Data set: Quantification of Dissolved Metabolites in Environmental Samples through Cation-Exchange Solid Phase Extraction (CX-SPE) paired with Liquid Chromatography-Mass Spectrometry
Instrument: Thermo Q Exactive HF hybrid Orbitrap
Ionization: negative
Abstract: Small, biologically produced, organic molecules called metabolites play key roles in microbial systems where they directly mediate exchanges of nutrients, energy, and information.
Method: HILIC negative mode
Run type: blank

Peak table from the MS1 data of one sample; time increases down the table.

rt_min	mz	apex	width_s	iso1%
8.23	61.036	6.0e4	80	-
8.23	94.962	5.1e4	45	-
8.23	166.014	4.6e4	11	-
8.25	190.001	9.1e4	10	-
8.25	189.983	7.5e4	17	-
8.25	227.057	5.2e4	107	-
8.25	215.056	4.4e4	26	-
8.25	139.050	4.4e4	7	-
8.26	95.984	4.5e4	29	-
8.26	98.966	4.0e4	52	-
8.26	471.943	3.9e4	9	-
8.28	61.004	6.6e4	16	-
8.28	265.148	4.3e4	25	-
8.31	61.002	2.4e5	8	-
8.31	163.896	7.0e4	11	-
8.31	139.975	4.3e4	12	-
8.32	250.037	2.3e5	194	-
8.32	332.860	1.9e5	9	-
8.32	290.007	1.2e5	10	-
8.32	191.999	8.7e4	18	-
8.32	253.884	5.1e4	9	-
8.32	366.036	4.4e4	12	-
8.34	330.862	1.5e5	10	-
8.34	168.058	1.5e5	225	-
8.34	167.053	1.2e5	9	-
8.34	165.894	1.0e5	8	-
8.34	292.005	9.8e4	11	-
8.34	301.889	8.0e4	14	-
8.34	182.825	7.1e4	6	-
8.34	255.882	6.0e4	9	-
8.34	288.058	6.0e4	31	-
8.34	222.765	5.5e4	7	-
8.34	378.146	5.3e4	27	-
8.34	178.815	4.9e4	14	-
8.34	169.849	4.2e4	8	-
8.34	377.983	4.1e4	29	-
8.36	192.030	5.2e4	12	-
8.36	167.851	4.3e4	6	-
8.37	84.019	6.5e4	11	-
8.39	227.093	1.0e5	101	-
8.39	303.887	6.6e4	14	-
8.39	61.027	5.8e4	25	-
8.43	152.034	5.7e4	21	-
8.45	234.042	4.3e4	29	-
8.48	228.932	5.2e4	54	-
8.51	164.046	3.1e5	6	-
8.51	133.040	3.1e5	4	-
8.51	100.003	3.1e5	3	-
8.51	190.073	3.0e5	5	-
8.51	173.046	3.0e5	4	-
8.51	134.071	3.0e5	4	-
8.51	158.046	3.0e5	6	-
8.51	183.067	2.9e5	5	-
8.51	210.078	2.8e5	4	-
8.51	93.008	2.7e5	9	-
8.51	153.030	2.7e5	5	-
8.51	174.078	2.7e5	5	-
8.51	88.003	2.6e5	5	-
8.51	99.019	2.6e5	16	-
8.51	191.094	2.6e5	4	-
8.51	127.050	2.6e5	7	-
8.51	116.024	2.6e5	4	-
8.51	135.055	2.5e5	5	-
8.51	110.024	2.5e5	7	-
8.51	228.089	2.4e5	6	-
8.51	154.061	2.4e5	4	-
8.51	158.072	2.4e5	8	-
8.51	139.050	2.4e5	5	-
8.51	94.040	2.4e5	7	-
8.51	146.035	2.4e5	5	-
8.51	138.030	2.3e5	8	-
8.51	140.046	2.3e5	7	-
8.51	161.083	2.2e5	5	-
8.51	164.082	2.2e5	5	-
8.51	249.970	2.2e5	4	-
8.51	191.057	2.2e5	4	-
8.51	156.996	2.2e5	4	-
8.51	205.073	2.1e5	7	-
8.51	174.067	2.0e5	3	-
8.51	88.987	2.0e5	3	-
8.51	196.065	2.0e5	52	-
8.51	223.074	2.0e5	4	-
8.51	151.051	1.9e5	5	-
8.51	84.019	1.9e5	6	-
8.51	96.056	1.9e5	15	-
8.51	204.089	1.9e5	5	-
8.51	123.019	1.8e5	8	-
8.51	67.029	1.8e5	9	-
8.51	176.082	1.8e5	6	-
8.51	241.085	1.8e5	6	-
8.51	110.071	1.8e5	4	-
8.51	165.078	1.8e5	4	-
8.51	188.094	1.7e5	4	-
8.51	219.089	1.7e5	5	-
8.51	162.078	1.7e5	9	-
8.51	156.056	1.7e5	4	-
8.51	203.093	1.6e5	11	-
8.51	239.105	1.6e5	9	-
8.51	126.030	1.6e5	7	-
8.51	217.073	1.6e5	9	-
